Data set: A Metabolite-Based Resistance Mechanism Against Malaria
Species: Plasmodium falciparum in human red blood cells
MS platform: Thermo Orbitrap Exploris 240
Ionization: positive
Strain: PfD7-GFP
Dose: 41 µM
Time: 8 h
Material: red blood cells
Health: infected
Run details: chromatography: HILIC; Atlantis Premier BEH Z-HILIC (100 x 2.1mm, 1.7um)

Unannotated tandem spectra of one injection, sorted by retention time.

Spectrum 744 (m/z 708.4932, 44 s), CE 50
strong (>30%): 607.3895 551.3271 495.2654 439.2028 383.1405 327.0775
medium (5-30%): 251.0460 147.1170
weak (<5%): 663.4414 495.1727 383.2036 327.1276 251.0175 233.0361 91.0541

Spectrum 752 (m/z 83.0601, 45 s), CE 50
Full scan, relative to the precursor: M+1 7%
strong (>30%): 42.0338
medium (5-30%): 83.0603

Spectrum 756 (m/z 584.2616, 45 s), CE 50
strong (>30%): 299.1387
medium (5-30%): 543.4967 480.7821 355.1596 300.1407 286.1283 271.1438 240.1252 239.1174 225.1029 224.2262 211.1227 199.8976 133.1591 89.0595

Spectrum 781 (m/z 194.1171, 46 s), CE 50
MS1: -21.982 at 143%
strong (>30%): 194.1173 135.0442
medium (5-30%): 162.0552 75.9264 58.0654

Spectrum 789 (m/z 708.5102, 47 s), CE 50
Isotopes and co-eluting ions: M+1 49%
strong (>30%): 607.3846 551.3258 495.2638 439.2024 383.1402 327.0785
medium (5-30%): 401.9319 361.0791 251.0474 246.9023 178.8349

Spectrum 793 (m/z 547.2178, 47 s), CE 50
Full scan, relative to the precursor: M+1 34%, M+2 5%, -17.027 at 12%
strong (>30%): 511.1981 341.1153 314.1030 295.1091 257.0917 253.0971 241.0972 229.0975 189.1024 187.0872 177.1119 172.0755 159.0908 144.1590 144.0811
medium (5-30%): 314.3143 90.9904 65.9334

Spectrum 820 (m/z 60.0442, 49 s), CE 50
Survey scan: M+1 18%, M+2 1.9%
strong (>30%): 60.0443 43.0177
weak (<5%): 42.0337

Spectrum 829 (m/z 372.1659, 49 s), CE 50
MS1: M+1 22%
strong (>30%): 180.2852 81.7249

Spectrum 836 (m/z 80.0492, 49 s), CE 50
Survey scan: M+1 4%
strong (>30%): 80.0493
weak (<5%): 80.1663

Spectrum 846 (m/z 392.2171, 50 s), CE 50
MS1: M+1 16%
strong (>30%): 372.5053 198.4472 196.3131 176.2237 155.6991 140.3308 138.4663 83.2070 76.6702 60.3737 59.8341 54.4886

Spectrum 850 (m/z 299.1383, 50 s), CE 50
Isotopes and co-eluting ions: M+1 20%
strong (>30%): 299.1414 281.0128 271.1434 267.1128 243.8718 225.1044 158.0483 144.0792 62.0286

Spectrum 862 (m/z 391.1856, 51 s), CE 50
strong (>30%): 356.9330 255.1131 217.2526 188.1583 71.9510

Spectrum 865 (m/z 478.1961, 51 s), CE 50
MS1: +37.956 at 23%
strong (>30%): 404.1601 135.0968 119.0862 75.9469

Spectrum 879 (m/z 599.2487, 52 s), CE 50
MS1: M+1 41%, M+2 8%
strong (>30%): 299.1390
medium (5-30%): 271.1452 255.1136 225.1007 211.1236 127.8951 117.1579 83.0582

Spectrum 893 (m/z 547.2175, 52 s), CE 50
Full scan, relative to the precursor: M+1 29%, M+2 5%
strong (>30%): 136.2727 72.8587

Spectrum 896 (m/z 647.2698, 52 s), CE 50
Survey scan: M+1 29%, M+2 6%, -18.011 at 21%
strong (>30%): 347.1617 331.1284 315.1345 313.1194 299.1017 273.1234 253.0973 227.1180 225.1033 147.1170
medium (5-30%): 425.1346 303.0962 287.1389 271.1076 255.1127 241.1342 188.0705 187.0863

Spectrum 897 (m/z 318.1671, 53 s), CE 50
strong (>30%): 300.1051 69.0335 64.0119 64.0076

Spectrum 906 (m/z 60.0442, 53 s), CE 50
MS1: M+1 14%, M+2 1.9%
strong (>30%): 60.0443 43.0178
weak (<5%): 42.0337

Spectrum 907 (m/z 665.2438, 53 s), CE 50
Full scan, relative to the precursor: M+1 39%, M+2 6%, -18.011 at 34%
strong (>30%): 509.2601 315.1348 315.0988 314.7518 269.0917 241.0979 233.0924 188.0696 187.0864 136.0749 128.9256 100.9146 71.9893
medium (5-30%): 131.8648

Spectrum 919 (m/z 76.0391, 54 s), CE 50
strong (>30%): 76.0395 72.5705

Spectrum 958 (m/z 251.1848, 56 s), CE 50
strong (>30%): 120.0809 59.0492
medium (5-30%): 144.9250 115.9650

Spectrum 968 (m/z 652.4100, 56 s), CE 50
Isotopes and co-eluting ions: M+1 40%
strong (>30%): 471.3837 297.3031 184.0738 89.0597

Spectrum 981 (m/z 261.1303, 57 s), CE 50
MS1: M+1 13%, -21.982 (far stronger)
strong (>30%): 261.1322
medium (5-30%): 134.2564 66.7657 60.9490

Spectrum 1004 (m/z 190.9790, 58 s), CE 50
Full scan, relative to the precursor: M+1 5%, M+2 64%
strong (>30%): 105.9632 93.9780
medium (5-30%): 160.6600 98.7825 68.7149 61.6761 54.5141 53.8427 48.7338 45.5140

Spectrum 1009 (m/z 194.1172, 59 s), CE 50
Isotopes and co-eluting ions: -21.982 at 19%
strong (>30%): 194.1167 135.0441
medium (5-30%): 107.0492 58.0652 57.8973

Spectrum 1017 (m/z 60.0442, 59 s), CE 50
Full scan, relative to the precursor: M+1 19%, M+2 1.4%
strong (>30%): 60.0443 43.0178
weak (<5%): 42.0338

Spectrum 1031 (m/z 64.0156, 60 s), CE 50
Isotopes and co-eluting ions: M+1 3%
strong (>30%): 45.1260

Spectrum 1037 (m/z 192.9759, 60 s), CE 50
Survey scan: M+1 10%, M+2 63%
strong (>30%): 188.0407 123.4635 114.4343 100.9533 50.6942 48.2250

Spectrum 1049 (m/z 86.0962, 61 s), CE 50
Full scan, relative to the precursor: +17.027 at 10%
strong (>30%): 86.0965
medium (5-30%): 44.0493

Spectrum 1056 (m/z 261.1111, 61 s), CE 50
strong (>30%): 184.5915 94.1935 62.5924 58.7989

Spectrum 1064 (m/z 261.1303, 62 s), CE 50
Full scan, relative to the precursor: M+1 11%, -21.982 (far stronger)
strong (>30%): 261.1330 171.7747 141.8515 110.8553 70.5082

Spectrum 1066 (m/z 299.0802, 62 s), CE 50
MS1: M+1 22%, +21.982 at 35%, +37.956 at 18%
strong (>30%): 185.1464 161.4699 67.6087

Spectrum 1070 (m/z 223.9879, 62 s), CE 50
strong (>30%): 185.2966 165.5395 145.8247 99.4072

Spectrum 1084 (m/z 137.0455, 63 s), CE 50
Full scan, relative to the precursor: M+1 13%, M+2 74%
strong (>30%): 137.0459
medium (5-30%): 110.0352 81.7150 77.7246 74.3270 66.6657

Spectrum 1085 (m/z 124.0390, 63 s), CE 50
strong (>30%): 124.0871 124.0586 124.0397
medium (5-30%): 124.0761

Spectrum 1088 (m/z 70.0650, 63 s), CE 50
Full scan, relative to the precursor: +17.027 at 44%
strong (>30%): 70.0650
medium (5-30%): 49.8365 44.7428

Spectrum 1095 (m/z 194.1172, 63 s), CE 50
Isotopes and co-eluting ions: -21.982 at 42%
strong (>30%): 194.1179 135.0441 58.0652
medium (5-30%): 107.0492 62.0919

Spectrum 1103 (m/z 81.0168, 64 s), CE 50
strong (>30%): 81.0169
medium (5-30%): 65.9934 63.0066
weak (<5%): 56.6618

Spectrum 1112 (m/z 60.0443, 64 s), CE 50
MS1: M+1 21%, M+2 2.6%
strong (>30%): 60.0443 43.0178
weak (<5%): 42.0337

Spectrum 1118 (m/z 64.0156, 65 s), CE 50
strong (>30%): 43.9955 42.1319

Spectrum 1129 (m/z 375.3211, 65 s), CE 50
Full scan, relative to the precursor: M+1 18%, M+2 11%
strong (>30%): 272.9088 102.7700 66.9204

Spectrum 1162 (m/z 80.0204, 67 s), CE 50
strong (>30%): 80.0203 65.0013 64.9973 63.9979 62.0141
medium (5-30%): 42.0340

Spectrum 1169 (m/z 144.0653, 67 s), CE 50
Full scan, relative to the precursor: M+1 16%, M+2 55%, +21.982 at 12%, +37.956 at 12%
strong (>30%): 144.0648 60.9500

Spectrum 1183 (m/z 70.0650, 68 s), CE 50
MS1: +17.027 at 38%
strong (>30%): 70.0652
medium (5-30%): 48.6183

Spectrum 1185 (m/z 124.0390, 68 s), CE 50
strong (>30%): 124.0399
medium (5-30%): 59.0754

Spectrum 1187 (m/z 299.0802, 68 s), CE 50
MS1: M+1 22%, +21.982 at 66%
strong (>30%): 279.0509 120.6777 103.3817 68.5842 61.7441 61.2544

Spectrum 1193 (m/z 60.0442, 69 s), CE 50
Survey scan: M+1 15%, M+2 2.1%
strong (>30%): 60.0443 43.0178
weak (<5%): 42.0337

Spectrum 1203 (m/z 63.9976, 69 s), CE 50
strong (>30%): 50.0624 46.4208 42.4488

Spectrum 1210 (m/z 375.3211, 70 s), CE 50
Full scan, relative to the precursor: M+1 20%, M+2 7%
strong (>30%): 179.0708 90.9686 89.8623 54.0509

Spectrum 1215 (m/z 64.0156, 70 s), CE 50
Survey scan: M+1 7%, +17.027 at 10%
strong (>30%): 60.4843 58.1097

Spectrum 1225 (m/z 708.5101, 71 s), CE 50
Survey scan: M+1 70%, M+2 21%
strong (>30%): 607.3915 551.3280 495.2672 439.2042 383.1391 327.0774
medium (5-30%): 627.4761 107.0100

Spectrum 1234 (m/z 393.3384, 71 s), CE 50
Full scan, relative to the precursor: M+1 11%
strong (>30%): 322.2527
medium (5-30%): 275.4533 251.1683 200.0144 111.4640 99.3099 94.7188

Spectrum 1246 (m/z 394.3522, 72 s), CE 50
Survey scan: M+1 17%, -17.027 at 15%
strong (>30%): 394.3484 323.2544 138.9311

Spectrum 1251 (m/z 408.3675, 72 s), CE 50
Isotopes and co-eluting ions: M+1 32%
strong (>30%): 270.3312 89.0599 66.0491 56.0042

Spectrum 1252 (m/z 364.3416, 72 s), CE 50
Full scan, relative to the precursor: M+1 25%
strong (>30%): 120.4749 113.0171 91.0273 82.2156 71.3451 52.7048

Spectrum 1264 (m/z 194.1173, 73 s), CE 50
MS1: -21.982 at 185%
strong (>30%): 194.1183 135.0442 124.5186 95.7980 94.8614 67.8036 60.8275 60.7200

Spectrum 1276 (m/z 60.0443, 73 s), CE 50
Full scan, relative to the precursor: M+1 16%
strong (>30%): 60.0443 43.0178
weak (<5%): 42.0338

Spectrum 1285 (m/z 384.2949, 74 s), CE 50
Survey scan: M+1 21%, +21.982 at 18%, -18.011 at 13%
strong (>30%): 381.2882 372.3673 325.0876 319.1118 290.1495 266.8822 207.0517 189.7827 149.0546 149.0396 127.0178 119.1091 84.9280 81.8913 80.0238 75.9159 63.9049 59.0492

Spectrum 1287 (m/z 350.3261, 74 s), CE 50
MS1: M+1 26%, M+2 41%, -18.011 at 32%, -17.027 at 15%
strong (>30%): 283.6272 220.6385 199.3263 112.8572 67.4545

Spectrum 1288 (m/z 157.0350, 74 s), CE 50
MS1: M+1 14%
strong (>30%): 119.1480 94.4596 93.0884 72.3501 62.0242

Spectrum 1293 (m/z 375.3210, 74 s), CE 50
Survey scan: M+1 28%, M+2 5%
strong (>30%): 161.3958 120.5392 74.4095 66.1659

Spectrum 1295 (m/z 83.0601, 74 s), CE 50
strong (>30%): 42.0338
medium (5-30%): 83.0602

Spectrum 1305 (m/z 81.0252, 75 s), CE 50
strong (>30%): 65.9935 63.0064
medium (5-30%): 64.9856 64.0142 42.0337
weak (<5%): 48.9907 43.0698

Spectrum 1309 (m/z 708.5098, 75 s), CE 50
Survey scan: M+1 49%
strong (>30%): 607.3876 551.3286 495.2668 439.2030 383.1400 327.0770
medium (5-30%): 663.4575 251.0472

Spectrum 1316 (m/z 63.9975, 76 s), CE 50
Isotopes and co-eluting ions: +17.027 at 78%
strong (>30%): 58.5685 57.2222 57.0891 57.0225 54.5955 54.5813 53.4767 50.5143 46.9800 45.4073 45.1636 44.7388 44.3267 43.9206 43.3062 42.5748 40.3798 40.3254

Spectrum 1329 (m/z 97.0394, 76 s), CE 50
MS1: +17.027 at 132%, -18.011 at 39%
strong (>30%): 97.0396
medium (5-30%): 69.0448

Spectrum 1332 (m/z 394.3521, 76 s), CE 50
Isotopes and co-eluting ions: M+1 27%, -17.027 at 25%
strong (>30%): 394.3468 346.9011 208.4445 202.5015 168.3106 165.3217 62.0129

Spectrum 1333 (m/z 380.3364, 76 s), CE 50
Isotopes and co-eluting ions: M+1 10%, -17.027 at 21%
strong (>30%): 344.2253 211.4317 180.7609 86.9276 85.5607 82.2688 66.7870

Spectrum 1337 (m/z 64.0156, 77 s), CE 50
strong (>30%): 54.8832 48.3598

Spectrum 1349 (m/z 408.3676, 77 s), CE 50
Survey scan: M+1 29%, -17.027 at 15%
strong (>30%): 326.8181 315.5171 54.8026

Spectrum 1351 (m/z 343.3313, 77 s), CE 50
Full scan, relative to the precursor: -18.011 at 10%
strong (>30%): 241.9570 150.2463 148.0612 95.6869 83.1730 74.7054 71.3319 59.3198 52.8807

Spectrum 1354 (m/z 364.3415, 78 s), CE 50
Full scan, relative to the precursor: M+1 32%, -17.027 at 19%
strong (>30%): 269.3776 77.5193

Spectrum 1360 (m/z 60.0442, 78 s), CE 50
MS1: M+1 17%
strong (>30%): 60.0443 43.0178
weak (<5%): 42.0337

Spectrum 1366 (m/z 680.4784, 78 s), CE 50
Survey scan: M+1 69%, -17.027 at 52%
strong (>30%): 165.2386 162.8933 121.9847
